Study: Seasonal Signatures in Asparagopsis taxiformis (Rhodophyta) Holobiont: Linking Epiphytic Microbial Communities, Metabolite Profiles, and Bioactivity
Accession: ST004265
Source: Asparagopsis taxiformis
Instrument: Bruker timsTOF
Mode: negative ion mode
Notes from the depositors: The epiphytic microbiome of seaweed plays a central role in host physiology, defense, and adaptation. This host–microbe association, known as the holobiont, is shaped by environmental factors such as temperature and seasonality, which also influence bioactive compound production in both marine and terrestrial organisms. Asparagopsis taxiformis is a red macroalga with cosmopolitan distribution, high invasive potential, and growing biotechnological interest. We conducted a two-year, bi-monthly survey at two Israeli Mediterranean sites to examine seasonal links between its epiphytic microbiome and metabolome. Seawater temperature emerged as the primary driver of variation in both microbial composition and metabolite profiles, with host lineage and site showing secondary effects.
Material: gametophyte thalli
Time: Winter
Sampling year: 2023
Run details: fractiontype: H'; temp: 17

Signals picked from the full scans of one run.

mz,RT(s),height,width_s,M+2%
433.3324,515,4.6e3,7,-
489.3624,515,4.6e3,8,-
301.2179,518,6.8e4,14,-
509.3302,518,4.5e3,9,-
329.2492,519,2.0e4,8,-
439.3068,520,1.2e4,11,-
477.3047,522,1.5e5,7,7
484.3061,522,1.0e4,6,-
337.2756,522,4.2e3,9,-
465.3046,523,1.0e5,6,-
351.2030,523,5.3e3,26,-
305.1979,525,6.3e4,42,-
267.2333,525,5.5e4,13,-
395.2443,525,5.5e3,6,-
351.2908,527,1.4e4,8,-
412.3431,527,1.4e4,7,-
352.3223,527,1.1e4,7,-
549.3829,527,8.9e3,8,-
534.3023,528,7.6e3,7,-
355.0566,528,6.9e3,24,-
305.2489,530,9.2e4,9,-
690.2837,530,1.2e4,58,-
479.3199,532,1.5e5,7,-
447.3480,532,5.9e3,6,-
439.1716,534,1.0e4,11,-
701.4110,534,8.2e3,9,-
491.3198,535,9.1e4,9,-
715.4271,535,1.3e4,7,-
695.4219,535,7.7e3,7,-
672.2926,535,4.7e3,20,-
937.4172,535,4.3e3,17,-
255.2331,537,8.2e6,7,2
585.5282,537,1.0e5,9,12
785.4512,537,3.2e4,6,-
561.4378,537,1.5e4,11,16
729.6247,537,1.2e4,11,26
896.5422,537,9.7e3,9,-
293.2488,537,9.2e3,9,-
323.2203,537,7.6e3,9,-
255.6879,537,7.3e3,7,-
255.6113,537,7.0e3,7,-
255.5696,537,7.0e3,7,-
337.2361,537,6.5e3,7,-
255.6387,537,6.4e3,7,-
663.5049,537,6.0e3,9,-
621.4039,537,5.7e3,9,-
658.2773,537,5.5e3,20,-
345.0722,537,5.4e3,9,-
255.8614,537,5.4e3,7,-
255.7745,537,4.4e3,7,-
549.3828,539,3.9e4,7,-
590.4457,539,2.0e4,7,-
743.4579,539,1.6e4,6,-
516.2882,539,4.9e3,31,-
355.3219,541,6.7e4,9,-
329.2885,541,5.2e4,81,-
855.4924,541,7.5e3,17,22
493.3353,543,9.1e4,8,-
761.4515,543,5.2e3,9,-
811.4662,545,7.5e3,9,-
495.3168,545,6.9e3,11,-
680.3179,545,5.9e3,37,-
303.2332,547,1.3e5,11,-
700.3242,547,3.7e4,37,-
651.4471,547,1.2e4,9,16
331.2643,547,1.1e4,7,-
409.2651,547,9.3e3,61,-
633.5280,547,7.0e3,9,-
935.4145,547,4.9e3,19,-
281.2488,548,2.6e6,9,2
611.5442,548,5.5e4,11,12
563.3987,548,5.5e4,9,9
755.6402,548,7.3e3,11,25
587.4539,548,5.5e3,9,-
655.4216,550,5.5e4,7,-
604.4622,550,2.4e4,6,-
331.0567,550,1.6e4,7,-
983.4049,550,9.6e3,19,22
733.3214,550,8.4e3,7,-
787.4662,550,7.0e3,11,-
604.4264,552,2.2e4,9,-
461.3637,552,2.0e4,8,-
295.2645,552,1.6e4,13,-
737.4518,554,1.5e5,8,-
869.5092,554,9.8e3,13,25
649.4323,554,5.9e3,8,-
695.3124,556,3.2e4,6,-
681.2957,556,1.2e4,6,-
703.3121,556,5.5e3,9,-
499.3642,556,4.8e3,8,-
763.4669,558,4.1e4,8,-
616.4257,558,4.6e3,8,-
407.2656,560,9.3e4,64,-
654.4775,560,3.8e4,8,-
467.2869,560,3.0e4,60,14
415.3067,560,2.9e4,8,-
577.4147,560,2.0e4,11,12
443.2422,560,1.9e4,57,41
813.4830,560,1.1e4,8,-
401.2910,560,9.5e3,8,-
845.3914,560,4.0e3,8,-
843.3922,560,3.9e3,8,-
307.2647,562,1.6e5,8,-
589.4149,562,1.8e4,9,-
574.4511,562,5.8e3,8,-
747.3373,562,4.5e3,8,-
789.4832,563,2.4e4,8,18
997.4214,563,9.4e3,11,-
172.9106,563,9.3e3,11,-
717.3272,563,8.1e3,9,-
545.3882,563,7.1e3,9,-
839.4984,565,3.7e5,9,17
269.2489,565,2.8e5,9,2
599.5448,565,1.1e4,8,-
700.5193,567,9.3e3,11,-
573.4203,567,8.8e3,8,-
453.2710,569,2.4e4,39,12
561.4198,569,1.9e4,9,-
815.4988,569,9.7e3,9,-
479.3746,571,3.8e4,8,-
547.4043,571,3.5e4,9,-
591.4304,571,3.4e4,9,10
1001.3713,571,2.4e4,9,49
559.4041,571,1.9e4,9,-
598.4514,571,6.3e3,11,-
715.4574,571,4.5e3,15,-
658.2777,573,2.6e4,11,-
672.2932,573,1.4e4,13,-
949.4213,573,1.3e4,7,-
242.1762,573,9.4e3,13,-
765.4823,575,1.7e6,9,14
470.9685,575,7.5e3,9,-
603.4300,575,5.6e3,6,-
881.4930,577,7.5e3,9,23
720.2952,577,6.4e3,11,-
614.4456,577,5.0e3,7,-
791.4980,578,1.9e5,7,14
575.4347,578,4.5e4,7,-
841.5115,578,2.7e4,9,15
395.3165,578,6.4e3,7,-
573.4193,580,2.4e4,9,-
953.3707,580,1.6e4,8,-
567.3903,580,1.1e4,11,-
157.1235,580,5.5e3,15,-
602.4469,580,5.4e3,8,-
782.3899,580,4.8e3,9,-
295.2645,582,1.4e5,13,-
561.4195,582,4.3e4,8,10
600.4663,582,1.6e4,8,-
509.2618,582,6.3e3,124,30
625.5595,582,4.6e3,13,-
223.0287,584,6.2e3,9,-
817.5127,584,5.6e3,8,-
339.3272,584,4.1e3,13,-
369.3014,586,5.9e4,8,-
779.4989,586,2.7e4,8,-
867.5317,586,6.6e3,6,-
605.4460,586,5.2e3,9,-
798.3848,586,4.4e3,19,-
616.4620,588,1.7e4,8,-
686.3089,590,2.5e5,15,5
700.3246,590,1.5e5,15,5
516.2886,590,2.1e4,15,-
640.3037,590,1.8e4,15,-
496.2825,590,9.2e3,15,-
476.2761,590,8.7e3,15,-
405.0372,590,6.7e3,15,-
680.3180,590,6.6e3,19,-
556.3015,590,6.4e3,15,-
391.0214,590,6.1e3,15,-
332.2972,590,5.4e3,17,-
575.4356,592,5.4e4,7,-
658.2779,592,4.2e4,11,5
672.2935,592,2.8e4,11,7
488.2573,592,4.7e3,11,-
612.2728,592,4.7e3,11,-
613.5603,594,6.5e4,9,13
812.3998,594,2.0e4,7,18
757.6561,594,1.2e4,7,-
283.2646,595,2.1e6,9,2
383.3532,597,1.3e4,9,-
793.5143,599,2.9e5,7,16
819.5294,601,2.0e4,8,-
656.4933,601,1.3e4,6,-
639.5761,601,4.5e3,8,-
619.4222,601,4.3e3,9,-
480.9539,601,4.2e3,9,-
309.2804,603,1.5e5,9,2
682.5088,603,1.5e4,8,-
777.4787,603,8.8e3,6,-
719.4869,603,5.7e3,8,-
763.4644,603,5.5e3,6,-
827.4952,605,5.2e4,8,16
813.4802,605,2.6e4,8,-
803.4509,605,6.7e3,6,-
589.4521,605,6.5e3,8,-
445.3688,605,4.3e3,9,-
745.5023,605,3.9e3,11,-
367.3587,609,3.1e4,17,-
451.2934,609,1.5e4,118,-
